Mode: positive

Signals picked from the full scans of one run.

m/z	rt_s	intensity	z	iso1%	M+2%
508.478	1032	2.6e1	-	-	-
754.760	1032	1.6e1	-	-	-
655.610	1033	4.7e1	-	-	-
526.526	1033	4.6e1	-	-	-
629.572	1033	4.5e1	-	-	-
522.511	1033	3.2e1	-	-	-
421.337	1033	2.8e1	-	-	-
730.712	1033	2.6e1	-	-	-
265.968	1033	2.3e1	-	-	-
513.517	1033	1.2e1	-	-	-
548.522	1033	4.8e1	-	-	-
521.480	1033	2.9e1	-	-	-
556.571	1033	2.6e1	-	-	-
366.326	1033	1.9e1	-	-	-
500.522	1033	1.3e1	-	-	-
679.669	1034	4.3e1	-	-	-
444.340	1034	1.7e1	-	-	-
504.441	1034	1.7e1	-	-	-
619.589	1034	5.2e1	-	-	-
419.319	1034	5.0e1	-	-	-
562.542	1034	5.0e1	-	-	-
652.670	1034	4.9e1	-	-	-
574.533	1034	4.4e1	-	-	-
561.503	1034	4.2e1	-	-	-
542.571	1034	2.7e1	1	48	-
528.416	1034	2.6e1	-	-	-
707.509	1034	2.6e1	-	-	-
584.607	1034	2.6e1	-	-	-
484.486	1034	2.1e1	-	-	-
567.561	1035	4.7e1	-	-	-
643.590	1035	4.3e1	-	-	-
599.532	1035	3.9e1	-	-	-
718.705	1035	3.6e1	-	-	-
445.318	1035	3.5e1	-	-	-
687.652	1035	3.3e1	-	-	-
520.481	1035	3.3e1	-	-	-
495.470	1035	2.0e1	-	-	-
407.340	1035	1.9e1	-	-	-
136.026	1035	1.2e1	-	-	-
702.689	1035	4.9e1	-	-	-
656.610	1035	4.8e1	-	-	-
670.628	1035	4.4e1	-	-	-
628.583	1035	4.3e1	-	-	-
534.505	1035	3.8e1	-	-	-
665.675	1035	3.5e1	-	-	-
533.474	1035	3.3e1	-	-	-
687.460	1035	3.1e1	-	-	-
524.515	1036	5.2e1	-	-	-
619.599	1036	5.1e1	-	-	-
645.594	1036	4.4e1	-	-	-
615.565	1036	4.2e1	-	-	-
551.536	1036	4.2e1	-	-	-
549.520	1036	3.4e1	-	-	-
217.107	1036	3.4e1	-	-	-
573.506	1036	3.2e1	-	-	-
539.543	1036	2.6e1	-	-	-
639.675	1036	2.6e1	-	-	-
698.233	1036	2.2e1	-	-	-
583.497	1036	1.9e1	-	-	-
517.444	1036	1.7e1	-	-	-
589.548	1036	5.1e1	-	-	-
674.649	1036	4.9e1	-	-	-
661.639	1036	4.8e1	-	-	-
672.638	1036	4.7e1	-	-	-
548.511	1036	4.7e1	-	-	-
611.638	1036	3.1e1	-	-	-
226.958	1036	2.8e1	-	-	-
518.461	1036	2.6e1	-	-	-
726.682	1036	1.9e1	-	-	-
790.593	1036	1.4e1	-	-	-
443.338	1037	4.1e1	-	-	-
720.700	1037	4.1e1	-	-	-
391.289	1037	2.8e1	-	-	-
470.472	1037	1.8e1	-	-	-
733.724	1037	1.8e1	-	-	-
414.286	1037	1.7e1	-	-	-
477.413	1037	1.7e1	-	-	-
424.359	1037	1.5e1	-	-	-
304.975	1037	1.5e1	-	-	-
415.301	1037	2.2e1	-	-	-
440.364	1037	2.0e1	-	-	-
541.456	1037	1.7e1	-	-	-
657.600	1038	4.4e1	-	-	-
534.498	1038	3.6e1	-	-	-
599.522	1038	3.3e1	-	-	-
546.508	1038	3.0e1	-	-	-
523.497	1038	2.8e1	-	-	-
273.175	1038	2.3e1	-	-	-
507.471	1038	2.3e1	-	-	-
371.283	1038	2.2e1	-	-	-
520.487	1038	3.6e1	-	-	-
512.525	1038	2.7e1	-	-	-
738.719	1038	2.4e1	-	-	-
102.093	1038	2.4e1	-	-	-
698.245	1038	1.6e1	-	-	-
591.565	1039	4.7e1	-	-	-
688.666	1039	4.6e1	-	-	-
575.537	1039	4.5e1	-	-	-
512.514	1039	3.7e1	-	-	-
677.670	1039	3.5e1	-	-	-
569.582	1039	2.9e1	-	-	-
473.345	1039	2.7e1	-	-	-
513.423	1039	1.3e1	-	-	-
396.345	1039	9.1e0	-	-	-
560.514	1039	3.9e1	-	-	-
571.492	1039	3.6e1	-	-	-
671.628	1039	3.4e1	-	-	-
711.665	1039	2.2e1	-	-	-
103.959	1039	2.2e1	-	-	-
410.354	1039	1.2e1	-	-	-
704.678	1040	5.0e1	-	-	-
663.647	1040	3.9e1	-	-	-
627.562	1040	3.4e1	-	-	-
685.636	1040	3.3e1	-	-	-
570.473	1040	2.7e1	-	-	-
489.340	1040	1.8e1	-	-	-
147.936	1040	1.6e1	-	-	-
408.359	1040	1.6e1	-	-	-
766.715	1040	1.2e1	-	-	-
385.295	1040	3.5e1	-	-	-
691.517	1040	3.3e1	-	-	-
533.479	1040	2.8e1	-	-	-
509.475	1040	2.6e1	-	-	-
693.630	1040	2.4e1	-	-	-
491.435	1040	1.9e1	-	-	-
731.618	1040	1.8e1	-	-	-
440.353	1040	1.8e1	-	-	-
493.447	1040	1.6e1	-	-	-
366.320	1040	1.5e1	-	-	-
617.575	1041	5.1e1	-	-	-
567.573	1041	3.5e1	-	-	-
494.465	1041	2.6e1	-	-	-
697.635	1041	2.6e1	-	-	-
504.453	1041	2.1e1	-	-	-
327.252	1041	2.1e1	-	-	-
273.168	1041	2.1e1	-	-	-
261.139	1041	1.5e1	-	-	-
659.614	1041	5.0e1	-	-	-
546.495	1041	3.9e1	-	-	-
670.608	1041	3.9e1	-	-	-
445.322	1041	3.8e1	-	-	-
556.585	1041	2.6e1	-	-	-
543.465	1041	2.4e1	-	-	-
588.543	1042	5.2e1	-	-	-
540.550	1042	5.2e1	-	-	-
710.663	1042	3.3e1	-	-	-
492.446	1042	2.3e1	-	-	-
488.396	1042	1.6e1	-	-	-
484.487	1042	1.5e1	-	-	-
215.133	1042	1.4e1	-	-	-
461.374	1042	1.3e1	-	-	-
313.241	1042	3.3e1	-	-	-
709.524	1042	3.3e1	-	-	-
495.457	1042	2.9e1	-	-	-
521.482	1042	2.8e1	-	-	-
724.683	1042	2.7e1	-	-	-
385.301	1042	2.7e1	-	-	-
511.499	1042	2.6e1	-	-	-
544.479	1042	2.5e1	-	-	-
473.357	1042	2.2e1	-	-	-
485.380	1042	1.7e1	-	-	-
357.262	1043	4.6e1	-	-	-
679.677	1043	3.1e1	-	-	-
664.462	1043	3.0e1	-	-	-
527.429	1043	2.6e1	-	-	-
526.445	1043	2.5e1	-	-	-
743.676	1043	2.5e1	-	-	-
466.436	1043	1.9e1	-	-	-
170.098	1043	1.4e1	-	-	-
585.612	1043	1.2e1	-	-	-
436.375	1043	1.1e1	-	-	-
623.626	1043	5.2e1	-	-	-
688.663	1043	5.1e1	1	70	-
670.620	1043	3.9e1	-	-	-
534.496	1043	3.6e1	-	-	-
553.558	1043	3.5e1	-	-	-
413.276	1043	2.7e1	-	-	-
478.445	1043	1.3e1	-	-	-
112.089	1044	2.5e1	-	-	-
506.468	1044	2.4e1	-	-	-
709.665	1044	2.3e1	-	-	-
158.969	1044	1.7e1	-	-	-
136.024	1044	1.7e1	-	-	-
527.548	1044	1.5e1	-	-	-
694.496	1044	3.6e1	-	-	-
585.505	1044	3.4e1	-	-	-
529.429	1044	2.2e1	-	-	-
684.635	1045	5.0e1	-	-	-
587.524	1045	4.5e1	-	-	-
657.613	1045	4.4e1	-	-	-
665.665	1045	3.9e1	-	-	-
217.109	1045	3.5e1	-	-	-
586.526	1045	3.5e1	-	-	-
694.708	1045	3.0e1	-	-	-
124.090	1045	1.7e1	-	-	-
453.415	1045	1.0e1	-	-	-
583.613	1045	2.6e1	-	-	-
355.281	1045	1.4e1	-	-	-
677.684	1046	3.9e1	-	-	-
733.558	1046	2.8e1	-	-	-
